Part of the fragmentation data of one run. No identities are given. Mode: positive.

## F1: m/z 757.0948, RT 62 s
#peak_mz  Intensity
136.0528  3
136.0731  29
137.0772  5
362.0229  4
418.9390  3
419.2089  3
455.9896  3
479.9994  3
483.1753  4
484.8148  3
539.9767  3
547.2159  3
547.8635  3
622.0119  4
644.0157  100
644.1052  4
645.0100  26
738.9337  3

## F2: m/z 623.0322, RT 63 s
#peak_mz  Intensity
289.9428  8
290.9269  4
331.9528  11
351.9594  7
353.9541  5
393.9696  22
395.9664  4
413.9770  14
415.9714  13
455.9869  18
457.9836  6
475.9930  20
477.9873  36
478.9888  4
540.0059  100
541.0084  12
558.0156  32
623.0319  99

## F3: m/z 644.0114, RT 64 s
#peak_mz  Intensity
227.1403  7
337.2033  7
358.1059  7
367.0543  7
371.9673  7
455.9867  14
471.9337  7
472.1156  9
497.9293  7
562.0190  6
582.0135  17
602.0174  79
603.0291  18
620.9545  13
637.9755  12
639.9866  15
641.4993  8
644.0153  100

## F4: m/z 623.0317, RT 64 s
#peak_mz  Intensity
287.9503  4
289.9435  7
331.9539  10
351.9614  8
353.9567  4
393.9704  20
413.9778  15
415.9728  13
455.9868  17
457.9847  7
475.9934  19
477.9904  40
540.0062  97
541.0107  11
558.0171  31
559.0221  4
623.0320  100

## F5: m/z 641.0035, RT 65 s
#peak_mz  Intensity
125.9892  5
263.0885  4
321.0958  5
393.9752  4
396.2452  5
466.9196  4
467.9186  4
518.0073  7
540.0145  7
541.9858  6
548.9482  4
558.0352  4
562.0190  5
602.0242  100
603.0221  12
604.0203  4
637.9681  5
640.9973  12

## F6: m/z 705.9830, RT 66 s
#peak_mz  Intensity
229.0743  5
333.9853  6
394.0430  5
455.9786  6
551.9421  6
579.9517  6
581.9818  6
582.0252  9
602.0309  35
603.0361  17
622.0140  10
637.9791  11
643.9526  9
644.0091  100
645.0286  15
646.0308  7
685.9725  9
705.9819  61

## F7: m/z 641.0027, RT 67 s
#peak_mz  Intensity
289.9545  4
344.0806  3
423.0702  3
429.1602  3
442.0963  3
458.0008  3
478.1699  3
518.0171  5
582.0239  6
602.0241  100
603.0292  13
604.0497  4
622.0508  6
641.0025  11

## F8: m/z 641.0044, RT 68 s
#peak_mz  Intensity
190.9667  3
337.2122  4
350.8975  3
355.1048  3
360.1601  3
393.9727  4
422.0828  3
443.6871  4
455.9821  5
477.0115  3
512.4011  3
538.0159  3
540.0073  5
541.0096  4
582.0145  7
601.8594  3
602.0188  100
603.0281  13

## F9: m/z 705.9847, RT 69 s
#peak_mz  Intensity
168.0098  5
290.0248  5
297.1413  8
416.2837  5
452.1173  6
507.7253  7
540.0125  5
562.0186  10
582.0126  11
602.0276  46
603.0187  20
622.0193  9
624.0455  5
644.0097  100
645.0088  20
678.0045  6
685.9752  7
705.9820  75

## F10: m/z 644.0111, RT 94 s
#peak_mz  Intensity
248.9849  5
309.9925  6
331.9584  7
357.1721  5
361.0205  5
371.9719  6
455.9959  8
500.0030  6
518.0080  7
521.9951  6
539.9998  11
561.9988  9
582.0114  15
583.0259  6
602.0256  100
603.0295  15
622.0223  8
644.0109  61

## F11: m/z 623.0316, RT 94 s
#peak_mz  Intensity
287.9489  4
289.9433  5
331.9536  9
351.9609  8
373.9637  4
393.9703  18
395.9663  5
413.9766  14
415.9723  12
455.9879  20
457.9820  6
475.9939  19
477.9890  36
478.9865  5
540.0064  96
541.0104  12
558.0179  32
623.0320  100

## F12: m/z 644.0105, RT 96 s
#peak_mz  Intensity
190.0543  6
267.9382  6
298.9810  10
311.9435  10
455.9846  7
461.4630  6
463.1983  6
477.9892  8
518.0074  11
521.9877  8
582.0185  10
601.9430  7
602.0283  70
603.0328  13
617.9767  6
619.9595  9
639.9703  7
644.0168  100

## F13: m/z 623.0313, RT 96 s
#peak_mz  Intensity
287.9473  4
289.9436  6
291.9373  4
331.9515  9
351.9604  7
353.9536  4
393.9692  21
413.9767  12
415.9723  13
455.9866  18
457.9817  6
475.9931  20
477.9885  38
478.9843  4
540.0056  100
541.0089  11
558.0168  32
623.0312  95

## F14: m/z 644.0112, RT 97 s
#peak_mz  Intensity
205.9765  6
338.1712  7
455.9889  11
479.9850  6
517.9971  11
538.0154  6
539.9838  13
561.9998  8
582.0088  15
602.0267  100
603.0120  15
604.0350  6
617.9587  7
619.9639  9
620.9912  7
639.9809  14
641.0145  11
644.0115  74

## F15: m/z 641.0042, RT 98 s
#peak_mz  Intensity
124.0045  6
125.9979  6
189.9704  4
215.0923  3
257.0328  3
319.9855  4
341.1223  4
413.9639  3
455.9883  4
517.9904  4
521.0022  4
539.9925  7
582.0186  7
585.1027  4
602.0262  100
603.0242  16
604.0331  3
631.0136  4

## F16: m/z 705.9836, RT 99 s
#peak_mz  Intensity
231.0495  7
255.0705  5
308.8855  6
373.9452  8
384.1196  7
395.0089  6
518.0056  11
536.0017  5
562.0135  8
582.0094  23
601.9583  6
602.0170  30
603.0178  6
604.0211  5
644.0154  100
645.0264  9
685.9680  18
705.9775  57

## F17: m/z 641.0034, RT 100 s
#peak_mz  Intensity
229.9529  5
274.9009  4
314.1474  4
316.1667  4
320.9940  3
401.2557  5
446.0279  5
469.7807  4
518.0121  3
540.0056  8
582.0072  10
592.4360  3
601.9413  3
602.0233  100
603.0178  17
615.2822  4
637.9631  3
641.0117  5

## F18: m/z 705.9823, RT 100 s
#peak_mz  Intensity
236.0479  6
273.1067  7
373.9557  6
418.0710  8
474.1313  5
483.9969  6
517.9965  5
518.0350  7
537.9894  9
582.0313  9
601.8209  7
602.0211  63
622.0343  6
637.9710  6
644.0139  100
645.0150  11
685.9721  13
705.9859  64

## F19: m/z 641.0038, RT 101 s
#peak_mz  Intensity
179.0471  3
212.9872  3
223.0885  3
288.1541  3
425.3467  3
455.9808  6
517.9906  5
539.9905  3
562.0026  4
582.0310  6
583.0118  5
602.0220  100
603.0276  14
604.0424  5
621.9715  3
622.0161  5
637.9869  3
638.9778  3

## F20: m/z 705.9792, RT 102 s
#peak_mz  Intensity
228.9790  7
232.0580  6
270.0097  7
372.9543  7
491.4397  6
497.9958  8
518.0112  10
582.0142  8
602.0222  36
603.0383  10
622.0183  12
637.9800  7
644.0131  100
645.0139  15
665.9658  10
679.0066  6
685.9744  20
705.9827  75

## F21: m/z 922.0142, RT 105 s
#peak_mz  Intensity
227.0952  8
245.9256  7
255.0658  7
305.1320  10
364.8264  5
401.4051  6
440.9911  8
490.0232  6
552.3524  5
555.0700  6
644.0079  10
658.0500  6
678.4279  6
899.0140  7
922.0121  100

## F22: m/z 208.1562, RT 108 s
#peak_mz  Intensity
98.0580  5
100.1138  99
101.1170  7
114.0569  4
114.1031  4
116.0733  13
119.0560  5
128.1100  5
133.0878  5
158.0980  9
168.1349  4
174.9848  5
175.1188  100
176.1255  20
185.1026  11
186.0950  5
186.9765  4
201.1034  5

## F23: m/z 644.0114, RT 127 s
#peak_mz  Intensity
120.9766  9
204.9709  10
248.9838  6
330.9911  7
391.9696  8
431.1567  6
517.9988  9
539.9808  9
540.0172  8
562.0042  7
581.9993  11
583.0140  8
601.9499  6
602.0197  60
603.0332  12
637.9792  6
639.9756  9
644.0137  100

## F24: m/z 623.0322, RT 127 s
#peak_mz  Intensity
289.9420  7
291.9369  4
331.9539  10
351.9600  8
353.9558  4
393.9709  21
395.9665  5
413.9757  13
415.9721  12
455.9865  17
457.9849  6
475.9931  19
477.9886  39
540.0057  100
541.0098  12
558.0167  32
559.0186  5
623.0313  98

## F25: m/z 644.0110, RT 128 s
#peak_mz  Intensity
248.9783  9
341.1975  7
371.9744  7
373.9552  12
446.0311  7
455.9846  15
477.9771  8
520.0023  9
538.0054  10
540.0049  18
562.0154  11
582.0245  19
602.0253  78
603.0219  8
617.9495  8
637.9760  13
641.0242  8
644.0123  100

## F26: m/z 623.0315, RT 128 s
#peak_mz  Intensity
289.9437  5
331.9548  13
333.9504  4
351.9594  9
353.9557  5
393.9690  22
413.9766  13
415.9720  14
455.9883  18
457.9810  6
475.9936  22
477.9899  39
478.9862  5
540.0056  100
541.0091  13
558.0167  33
623.0325  100

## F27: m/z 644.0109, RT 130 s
#peak_mz  Intensity
121.9981  7
156.9971  6
188.0033  6
194.9598  9
258.9768  10
337.2029  11
371.9620  6
431.0269  7
456.9882  7
484.7773  7
498.0047  7
518.0001  10
538.0092  9
540.0198  17
582.0055  22
602.0200  94
603.0183  10
644.0115  100

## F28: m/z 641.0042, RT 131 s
#peak_mz  Intensity
188.0137  3
208.0575  3
248.1077  3
290.9333  3
362.0388  3
393.9554  5
397.1123  3
456.0053  3
518.0020  3
540.0099  8
562.0129  5
582.0175  4
602.0270  100
603.0324  11
619.9477  3
637.9819  4
638.9828  3
641.0103  10

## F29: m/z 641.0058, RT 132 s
#peak_mz  Intensity
221.9783  3
238.0889  3
288.0097  3
313.1582  3
377.1917  3
455.9763  4
468.8232  3
516.4492  3
518.0001  5
538.0193  3
540.0138  4
582.0264  6
602.0247  100
603.0233  14
622.0294  7
623.0330  3
637.9609  6
641.0045  8

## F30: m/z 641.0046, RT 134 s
#peak_mz  Intensity
217.0786  3
268.9223  3
293.0356  3
310.1742  3
373.9660  3
443.9931  2
469.0638  2
477.9890  3
540.0110  7
542.0014  5
582.0088  6
601.0522  3
601.8401  3
601.9614  4
602.0252  100
602.9576  2
603.0224  11
622.0216  6

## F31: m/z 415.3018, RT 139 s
#peak_mz  Intensity
114.0947  100
142.0884  42
157.0952  16
172.1102  14
189.1352  20
191.0494  8
199.1209  18
199.1778  11
200.1202  12
217.1271  13
221.0855  20
227.1738  24
235.0399  9
281.0342  10
285.1895  32
302.2190  27
398.2749  8
415.3054  44

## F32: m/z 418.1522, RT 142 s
#peak_mz  Intensity
114.0926  36
131.0864  18
145.0997  20
159.0826  25
175.0758  25
199.1122  39
201.1259  22
203.0694  44
217.1205  29
218.1263  17
221.0830  100
222.0871  23
227.1095  30
235.0427  22
245.1180  31
263.1252  25
277.0841  21
313.1045  19

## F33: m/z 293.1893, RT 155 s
#peak_mz  Intensity
101.0228  2
102.0931  28
103.0976  3
123.1182  17
128.1082  3
145.0496  15
147.0531  1
157.0980  1
184.1699  3
193.1395  6
202.1075  100
203.1105  12
204.1134  3
228.1235  9
229.1256  2
248.0262  1
249.1277  2
285.1919  2

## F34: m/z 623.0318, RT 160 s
#peak_mz  Intensity
269.9368  4
289.9440  7
290.9255  4
331.9527  12
351.9597  9
393.9702  22
395.9658  5
413.9756  14
415.9724  16
455.9876  22
457.9828  7
475.9934  23
477.9888  39
478.9906  6
540.0057  100
541.0076  11
558.0156  33
623.0319  96

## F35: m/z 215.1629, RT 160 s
#peak_mz  Intensity
99.0771  5
100.1135  100
101.1189  10
130.0883  10
143.0880  6
147.1132  6
155.0689  6
157.1089  5
159.0814  6
170.1270  8
171.1145  5
172.1068  13
185.0774  7
185.1008  6
189.1349  80
190.1385  14
191.1348  7
199.1182  5

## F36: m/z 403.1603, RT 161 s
#peak_mz  Intensity
96.0436  5
98.0937  7
99.0628  5
123.0839  5
144.1014  11
185.1064  5
191.0181  7
192.0658  18
196.0610  7
198.0849  6
209.1299  17
210.1345  8
220.0965  100
224.0563  25
247.1276  5
249.0910  5
256.0689  6
303.0461  5

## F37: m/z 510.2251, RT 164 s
#peak_mz  Intensity
111.0568  7
127.0323  14
145.0439  7
175.0798  6
185.0966  7
186.1042  5
203.0710  11
217.1214  9
221.0811  31
245.1158  19
263.1275  9
281.1398  6
389.1509  9
407.1594  22
408.1684  6
466.2378  100
467.2390  26
468.2383  5

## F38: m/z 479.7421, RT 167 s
#peak_mz  Intensity
95.0519  11
113.0632  100
131.0829  26
188.1027  38
189.1002  12
198.1208  17
200.0981  21
216.1219  12
217.1248  17
226.1178  22
227.1117  11
243.1335  26
244.1350  10
275.1355  27
293.1720  18
300.1559  16
355.1924  13
362.1661  13

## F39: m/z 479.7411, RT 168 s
#peak_mz  Intensity
113.0608  100
114.0609  6
131.0836  28
185.1000  14
188.1017  28
196.0685  6
200.0943  12
214.0802  9
226.1202  10
243.1348  15
244.1335  6
261.1526  6
269.1084  7
275.1309  22
344.1595  9
353.1049  12
362.1683  10
373.2056  12

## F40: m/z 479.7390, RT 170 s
#peak_mz  Intensity
113.0628  18
152.0355  10
157.0627  9
185.0942  13
188.1024  31
189.1070  9
207.1182  9
213.1239  11
217.1279  10
222.0956  8
226.1188  12
275.1344  22
280.0529  10
298.2028  14
345.1424  10
352.1484  9
353.1039  100
457.0325  8

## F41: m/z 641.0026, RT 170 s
#peak_mz  Intensity
126.0522  6
202.0733  6
213.1198  8
284.0533  7
312.1941  6
359.0956  7
365.1222  5
373.9770  7
434.9725  6
451.0268  6
492.1285  5
523.0934  7
540.0073  10
582.0288  12
602.0247  100
602.9966  9
603.0270  11
622.0312  6

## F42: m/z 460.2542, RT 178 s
#peak_mz  Intensity
130.0512  29
131.0870  8
173.1284  8
175.0776  8
189.0759  25
199.1077  7
203.0708  16
217.1237  15
221.0816  42
222.0818  9
227.1068  10
245.1171  20
246.1322  100
247.1368  15
249.0947  9
263.1262  8
277.0918  10
313.1093  7

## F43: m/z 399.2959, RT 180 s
#peak_mz  Intensity
104.1099  13
114.0925  5
118.0892  10
145.1058  3
171.1517  10
183.1506  9
190.0496  4
199.1100  4
199.1441  6
201.1609  100
202.1649  10
208.0598  18
217.1234  5
245.1190  5
249.1019  3
306.0772  5
320.1310  5
384.1485  7

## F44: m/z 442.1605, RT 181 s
#peak_mz  Intensity
166.0504  100
167.0489  5
175.1187  6
178.0555  6
186.0924  63
187.0954  18
193.1345  4
194.1360  5
204.0649  28
205.0709  12
213.1252  18
232.0513  6
233.0674  4
233.0984  4
249.0892  4
266.0851  5
269.1834  5
318.0710  4

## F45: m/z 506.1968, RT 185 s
#peak_mz  Intensity
113.0602  100
185.0956  23
218.1353  8
232.0192  8
267.0496  9
271.0578  10
290.1651  15
308.0775  9
313.0572  9
318.0902  12
334.0924  12
338.0591  10
338.0989  9
363.0710  9
364.0721  17
393.1013  8
421.1399  10
449.1099  9

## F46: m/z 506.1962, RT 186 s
#peak_mz  Intensity
113.0599  100
216.1222  7
239.0421  7
288.0815  7
290.1614  10
295.0878  9
296.0694  7
326.0792  7
335.0814  7
340.1058  13
351.0907  7
364.0648  9
364.0908  7
366.1147  12
367.1057  6
368.0671  6
395.1069  8
434.1063  9

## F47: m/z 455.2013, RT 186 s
#peak_mz  Intensity
105.0736  5
117.0611  2
119.0333  4
120.0827  4
130.0657  3
132.0815  52
133.0829  6
148.0368  2
178.0860  100
179.0889  9
250.1103  5
278.1034  14
279.1054  2
291.1671  6
292.1723  2
296.1123  78
297.1184  10
298.1227  2

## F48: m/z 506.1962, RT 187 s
#peak_mz  Intensity
95.0512  10
113.0606  100
114.0657  5
243.0223  4
252.0417  4
253.0431  6
280.0469  4
281.0362  5
295.0491  5
321.1302  6
324.0622  7
348.0977  5
349.1053  5
351.0747  5
364.1036  6
366.0513  4
422.1103  5
449.1287  4

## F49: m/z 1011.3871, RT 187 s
#peak_mz  Intensity
321.1287  13
417.1187  7
527.1404  6
538.1744  25
539.1765  6
595.1871  8
595.2088  9
625.2061  8
682.2214  10
683.2367  6
741.2585  5
769.2650  25
770.2553  14
983.3856  7
993.3823  16
994.3811  6
994.4382  5
1011.3821  100

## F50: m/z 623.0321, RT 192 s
#peak_mz  Intensity
287.9460  5
289.9421  6
321.1293  7
331.9538  10
351.9585  8
353.9547  5
393.9691  20
413.9741  14
415.9726  14
455.9862  19
457.9798  7
475.9918  21
477.9886  39
478.9877  5
540.0049  99
541.0071  11
558.0145  31
623.0314  100

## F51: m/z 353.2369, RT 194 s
#peak_mz  Intensity
114.1298  65
123.1144  4
136.0780  8
137.0808  5
158.1188  21
175.1164  9
185.1021  10
192.0664  100
193.0702  23
220.0607  7
234.1147  7
239.0723  8
249.1585  11
288.1974  6
309.1017  4
318.1673  4
336.1796  7
351.1781  4

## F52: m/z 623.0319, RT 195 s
#peak_mz  Intensity
287.9464  4
289.9430  7
331.9536  10
351.9594  7
353.9564  5
373.9644  4
393.9710  19
413.9768  13
415.9728  12
455.9876  18
457.9836  5
475.9933  22
477.9890  37
478.9874  4
540.0062  97
541.0081  10
558.0173  31
623.0328  100

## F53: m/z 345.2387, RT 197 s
#peak_mz  Intensity
114.1290  100
115.1330  6
120.0828  18
121.0863  6
175.1181  18
185.1037  12
199.1119  8
203.0695  14
221.0825  25
233.1631  34
234.1692  7
245.1180  8
261.1583  8
262.1620  7
271.1792  6
288.2058  7
297.1468  9
343.1495  7

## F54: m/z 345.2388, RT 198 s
#peak_mz  Intensity
100.1152  4
114.1283  100
115.1311  10
120.0799  12
128.1454  5
156.1154  4
166.0516  6
175.1208  21
185.1048  8
189.0909  4
217.1296  3
221.0831  3
233.1625  29
253.1223  3
271.1737  3
288.2002  11
297.1413  6
329.1829  3

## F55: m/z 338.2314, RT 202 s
#peak_mz  Intensity
100.1138  100
101.1185  6
114.0931  11
114.1294  8
120.0827  40
121.0846  5
142.0858  11
175.1192  37
185.1030  17
227.1751  5
233.1648  51
234.1663  8
247.1825  3
261.1599  13
271.1766  13
275.1803  3
288.2014  26
289.2002  4

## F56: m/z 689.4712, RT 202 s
#peak_mz  Intensity
114.1289  56
115.1319  3
175.1198  16
185.1020  6
261.1960  11
288.2003  7
289.1902  19
290.1980  5
293.1243  5
357.2137  2
374.2805  3
401.2831  3
402.2744  40
403.2778  8
515.3585  31
516.3624  7
548.3611  3
689.4704  100

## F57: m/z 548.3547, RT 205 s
#peak_mz  Intensity
120.0831  13
123.0458  47
124.0505  9
136.0800  21
137.0838  12
147.0454  25
163.0754  11
165.0551  100
166.0608  12
182.0816  16
233.1614  16
250.1413  12
271.1736  10
287.9611  9
288.1940  17
293.1319  12
494.0070  13
548.3541  27

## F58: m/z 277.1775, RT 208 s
#peak_mz  Intensity
107.0468  4
107.0887  4
120.0837  5
123.0443  8
133.0710  9
145.0505  8
156.0153  4
165.0326  5
166.0509  81
178.0499  100
179.0608  4
185.0652  4
192.0585  6
202.1038  8
204.0896  4
218.1093  6
234.1142  97
277.1769  69

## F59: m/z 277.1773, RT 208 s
#peak_mz  Intensity
117.0736  3
121.0924  3
123.0478  4
129.0706  3
131.0864  3
145.0541  4
147.0785  2
148.0406  3
164.0332  3
166.0502  81
178.0506  100
191.0867  3
192.0617  10
202.1109  3
234.1124  70
258.0345  3
260.1765  3
277.1784  76

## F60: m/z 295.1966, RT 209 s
#peak_mz  Intensity
102.0929  12
123.1185  27
124.1198  6
128.1037  7
145.0501  16
149.0588  7
159.0643  15
202.1073  100
203.1099  9
216.1213  37
217.1282  7
227.1373  11
231.1062  8
245.1482  13
246.1478  8
293.1315  8
293.1703  6
295.1941  54

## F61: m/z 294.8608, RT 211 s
#peak_mz  Intensity
102.0947  22
123.1188  47
124.1199  8
145.0507  32
159.0666  14
162.0738  8
175.1122  7
176.0917  7
202.1082  100
203.1141  11
216.1240  42
228.1267  13
236.0568  8
242.1351  10
245.1600  10
251.1268  15
293.1263  22
293.1667  10

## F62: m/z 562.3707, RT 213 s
#peak_mz  Intensity
100.1150  19
114.1307  8
120.0822  7
175.1212  9
178.0492  36
179.0504  4
185.1086  4
192.0632  8
233.1613  11
234.1122  100
235.1151  29
236.1123  7
280.1159  24
281.1183  8
285.1974  5
388.2591  11
389.2638  4
562.3711  16

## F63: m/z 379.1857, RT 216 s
#peak_mz  Intensity
102.0959  2
159.1192  1
163.1188  2
166.0491  18
167.0450  1
177.0898  2
178.0509  27
179.0523  3
192.0663  2
204.0655  1
220.0968  100
221.0995  14
222.1026  2
232.1076  1
234.1125  40
235.1159  6
269.1650  1
377.2234  1

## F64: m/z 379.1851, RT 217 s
#peak_mz  Intensity
102.0975  2
166.0510  11
166.0729  2
167.0560  2
177.0903  2
177.1637  2
178.0488  22
179.0508  2
202.1073  4
204.0634  6
220.0615  8
220.0969  100
221.0981  11
222.0721  4
232.0578  6
234.1135  18
235.1138  3
271.1696  3

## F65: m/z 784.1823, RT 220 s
#peak_mz  Intensity
126.0280  3
157.0673  2
185.0984  100
186.1015  11
187.1001  4
313.0662  2
497.0510  2
555.0902  9
556.0916  2
569.1063  2
679.1068  2
681.1176  5
740.1155  4
740.1925  62
741.1941  27
742.2027  8
743.1783  2
784.1823  12

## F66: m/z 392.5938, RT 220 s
#peak_mz  Intensity
114.1281  3
126.0257  19
127.0359  3
170.0688  3
185.0986  100
186.1018  9
187.0958  3
196.0583  3
202.1104  3
229.0509  5
257.0442  3
258.0530  11
259.0580  3
277.1564  7
278.1552  8
300.0648  20
301.0732  4
373.1975  3

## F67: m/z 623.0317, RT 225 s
#peak_mz  Intensity
125.9917  4
289.9441  6
329.9568  4
331.9532  14
351.9599  10
393.9703  22
395.9663  4
413.9748  13
415.9729  14
455.9869  19
457.9820  7
475.9945  23
477.9896  39
478.9865  4
540.0059  95
541.0101  12
558.0151  33
623.0327  100

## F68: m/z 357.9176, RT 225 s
#peak_mz  Intensity
100.1135  32
114.1286  100
115.1331  7
120.0826  26
121.0858  5
128.1451  13
175.1205  7
185.0973  4
189.1359  11
199.1198  11
233.1656  30
234.1671  7
254.0936  7
261.1605  9
299.2036  6
302.2198  5
316.2337  10
327.1224  10

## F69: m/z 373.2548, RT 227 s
#peak_mz  Intensity
99.0845  4
102.0923  7
107.0868  5
109.1061  4
123.1178  4
129.0685  5
145.0465  7
189.0841  4
202.1068  7
211.1246  4
219.2094  4
233.1055  6
289.2238  4
292.9770  4
310.9244  4
311.0611  5
353.2487  6
373.2580  100

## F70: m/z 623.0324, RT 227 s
#peak_mz  Intensity
287.9463  5
289.9419  6
331.9536  12
333.9497  5
351.9596  8
353.9554  5
393.9709  22
395.9656  5
413.9760  14
415.9713  15
455.9877  21
457.9844  6
475.9934  24
477.9893  42
540.0055  100
541.0090  13
558.0169  37
623.0311  94

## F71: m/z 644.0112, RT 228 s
#peak_mz  Intensity
114.1289  100
221.0851  9
261.1939  13
289.1868  47
293.0925  10
305.1288  10
305.1514  10
307.1476  10
325.1398  11
331.1621  11
363.0842  11
374.2831  19
402.2756  80
515.3550  64
540.0150  10
562.0137  10
602.0309  50
644.0126  22

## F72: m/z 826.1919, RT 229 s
#peak_mz  Intensity
126.0240  4
154.1334  3
184.0901  12
185.0982  100
186.1019  9
187.0918  3
207.0986  3
219.1231  1
229.0865  5
597.1049  2
599.1192  2
611.1271  2
617.0776  1
723.1190  2
782.1987  18
783.2000  7
784.2136  4
826.1940  6

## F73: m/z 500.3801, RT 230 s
#peak_mz  Intensity
118.1229  26
143.1176  33
159.0664  5
165.0556  7
185.1649  100
186.1695  12
202.1065  11
213.1610  77
214.1607  9
216.1220  25
231.2046  6
245.1110  5
252.1673  10
253.2165  5
270.1815  70
270.2220  8
271.1836  15
355.2639  12

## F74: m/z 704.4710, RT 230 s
#peak_mz  Intensity
100.1128  7
114.1291  99
115.1296  6
128.1076  5
224.1637  10
241.1926  6
261.1958  23
262.1979  4
289.1898  62
290.1926  7
303.1988  19
374.2801  4
402.2743  80
403.2768  33
404.2822  5
529.3741  100
530.3775  28
644.0181  6

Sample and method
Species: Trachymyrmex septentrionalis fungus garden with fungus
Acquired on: maXis
Method: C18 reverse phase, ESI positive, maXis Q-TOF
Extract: dichloromethane-methanol 2:1
Strain: JKS1884
Material: fungus garden
Study: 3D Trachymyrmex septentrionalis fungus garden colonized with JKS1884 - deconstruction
